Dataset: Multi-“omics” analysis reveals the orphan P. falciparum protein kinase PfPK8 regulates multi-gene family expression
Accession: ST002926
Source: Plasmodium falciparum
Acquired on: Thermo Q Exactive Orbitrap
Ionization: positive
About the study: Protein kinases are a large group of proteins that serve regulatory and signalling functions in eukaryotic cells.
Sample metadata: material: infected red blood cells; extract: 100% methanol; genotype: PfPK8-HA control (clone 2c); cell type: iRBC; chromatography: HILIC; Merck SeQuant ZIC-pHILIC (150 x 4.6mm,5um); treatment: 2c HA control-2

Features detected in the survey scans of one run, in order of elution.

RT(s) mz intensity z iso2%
1695 342.263 5.5e5 - -
1695 163.133 5.2e5 - -
1695 619.479 4.6e5 - -
1695 235.674 2.0e5 - -
1696 213.160 9.6e5 - -
1696 360.181 7.2e5 - -
1696 413.298 6.3e5 - -
1696 485.332 5.5e5 - -
1696 169.086 4.0e5 - -
1696 182.154 1.5e5 - -
1697 227.200 6.5e5 - -
1697 368.316 6.1e5 - -
1697 163.075 5.3e5 - -
1697 253.191 2.3e5 - -
1698 249.136 5.0e5 - -
1698 401.321 4.2e5 - -
1698 470.441 4.1e5 - -
1698 453.088 2.7e5 - -
1698 270.181 2.2e5 - -
1699 442.347 1.2e6 - -
1699 209.165 7.9e5 - -
1699 526.875 7.6e5 - -
1699 311.233 7.2e5 - -
1699 356.255 6.5e5 - -
1699 280.162 6.0e5 - -
1699 116.107 5.9e5 - -
1699 340.418 5.2e5 - -
1699 213.178 5.0e5 - -
1699 272.233 4.6e5 - -
1699 231.251 3.0e5 - -
1699 327.227 2.8e5 - -
1699 334.186 2.3e5 - -
1700 359.739 6.1e5 - -
1700 437.313 4.9e5 - -
1701 354.301 5.9e5 - -
1701 317.243 4.6e5 - -
1701 790.558 4.3e5 - -
1701 299.234 3.2e5 - -
1701 328.260 2.6e5 - -
1701 290.186 2.4e5 - -
1702 340.328 1.0e6 - -
1702 272.197 9.9e5 - -
1702 208.169 9.6e5 - -
1702 453.448 7.5e5 - -
1702 193.142 7.3e5 - -
1702 226.144 6.2e5 - -
1702 111.044 6.0e5 - -
1702 170.154 5.9e5 - -
1702 201.159 5.4e5 - -
1702 130.123 5.1e5 - -
1702 142.123 4.9e5 - -
1702 156.138 2.4e5 - -
1702 181.122 2.1e5 - -
1702 695.506 7.7e5 - -
1703 439.327 9.2e5 - -
1703 221.175 8.0e5 - -
1703 452.333 7.6e5 - -
1703 718.536 6.7e5 - -
1703 183.078 5.9e5 - -
1703 680.014 4.7e5 - -
1704 566.428 1.3e6 - -
1704 347.249 1.2e6 - -
1704 451.328 1.2e6 - -
1704 343.306 1.1e6 - -
1704 229.155 1.1e6 - -
1704 235.173 9.8e5 - -
1704 359.237 9.3e5 - -
1704 446.322 7.2e5 - -
1704 683.521 7.2e5 - -
1704 703.499 7.1e5 - -
1704 491.300 6.6e5 - -
1704 130.966 5.8e5 - -
1704 85.189 5.4e5 - -
1704 472.323 5.2e5 - -
1704 711.504 3.3e5 - -
1704 385.244 3.2e5 - -
1704 310.242 3.0e5 - -
1704 298.212 2.9e5 - -
1704 314.245 2.9e5 - -
1704 280.264 2.0e5 - -
1705 349.264 1.2e6 - -
1705 85.064 1.0e6 - -
1705 746.568 9.0e5 1 -
1705 464.837 8.7e5 - -
1705 113.334 8.2e5 - -
1705 301.249 8.1e5 - -
1705 314.220 7.7e5 - -
1705 667.510 7.3e5 - -
1705 226.180 7.0e5 - -
1705 258.181 6.6e5 - -
1705 97.684 3.9e5 - -
1705 223.096 2.3e5 - -
1706 717.466 1.2e6 - -
1706 467.322 8.8e5 - -
1706 169.876 5.8e5 - -
1706 195.122 2.3e5 - -
1707 461.856 8.8e5 - -
1708 464.334 1.2e6 - -
1708 100.112 6.5e5 - -
1708 182.154 1.8e5 - -
1709 235.913 7.8e5 - -
1709 680.389 7.2e5 - -
1709 354.284 5.2e5 - -
1709 227.150 3.9e5 - -
1709 100.109 2.7e5 - -
1710 214.090 1.2e6 - -
1710 456.351 1.1e6 - -
1710 473.334 7.4e5 - -
1710 718.472 6.9e5 - -
1710 905.676 6.1e5 - -
1710 333.251 2.5e5 - -
1710 230.139 2.3e5 - -
1711 233.915 8.4e5 - -
1711 410.326 8.1e5 - -
1711 539.416 6.3e5 - -
1711 324.228 6.0e5 - -
1711 354.239 3.0e5 - -
1711 257.150 2.7e5 - -
1711 170.127 2.1e5 - -
1712 457.339 7.5e5 - -
1712 454.279 6.0e5 - -
1712 711.498 4.9e5 - -
1712 362.768 2.4e5 - -
1713 453.448 7.6e5 - -
1713 461.341 6.5e5 - -
1713 215.165 2.8e5 - -
1713 299.258 2.1e5 - -
1714 412.805 1.3e6 - -
1714 677.495 1.1e6 1 -
1714 598.436 6.4e5 - -
1714 214.144 3.0e5 - -
1714 186.185 2.7e5 - -
1715 453.257 1.3e6 - -
1715 679.353 7.8e5 - -
1715 566.928 6.4e5 - -
1715 476.327 4.9e5 - -
1715 380.281 2.1e5 - -
1715 116.107 1.9e5 - -
1715 679.608 1.3e6 - -
1715 342.257 8.5e5 - -
1715 299.235 2.0e5 - -
1715 103.955 1.7e5 - -
1717 362.240 5.6e5 - -
1717 228.232 5.3e5 - -
1717 340.179 4.7e5 - -
1717 484.351 4.2e5 - -
1717 435.331 2.7e5 - -
1717 329.244 5.2e5 - -
1717 260.233 2.2e5 - -
1718 349.766 4.4e5 - -
1719 347.751 4.1e5 - -
1719 100.109 1.7e5 - -
1720 452.360 5.0e5 - -
1720 338.243 2.4e5 - -
1720 186.149 2.2e5 - -
1721 213.178 4.2e5 - -
1722 333.251 3.0e5 - -
1722 499.403 1.8e5 - -
1723 143.118 5.2e5 - -
1723 341.307 2.9e5 - -
1723 328.260 2.1e5 - -
1723 277.201 1.9e5 - -
1723 163.133 1.8e5 - -
1723 237.910 1.4e5 - -
1723 628.437 1.4e5 - -
1724 323.232 4.4e5 - -
1724 259.165 3.6e5 - -
1724 470.405 2.1e5 - -
1724 272.234 2.0e5 - -
1724 230.175 1.5e5 - -
1724 182.154 1.3e5 - -
1725 339.753 9.7e5 3 -
1725 679.388 6.8e5 - -
1725 340.828 3.5e5 - -
1725 359.739 1.9e5 - -
1725 163.075 1.9e5 - -
1725 483.317 1.6e5 - -
1726 194.117 1.3e5 - -
1727 340.315 1.3e6 - -
1727 454.280 3.7e5 - -
1727 257.149 2.9e5 - -
1727 102.091 1.5e5 - -
1727 352.252 1.2e5 - -
1727 156.138 1.2e5 - -
1728 116.107 1.3e5 - -
1729 340.191 7.4e5 - -
1729 251.164 3.0e5 - -
1729 340.340 2.9e5 - -
1729 227.129 2.8e5 - -
1729 195.123 2.5e5 - -
1729 226.180 2.4e5 - -
1729 342.266 1.5e5 - -
1729 768.553 1.2e5 - -
1729 719.541 1.2e5 - -
1730 373.233 3.5e5 - -
1730 225.160 3.4e5 - -
1730 178.123 2.8e5 - -
1730 747.573 2.5e5 - -
1730 250.051 2.2e5 - -
1730 236.074 1.9e5 - -
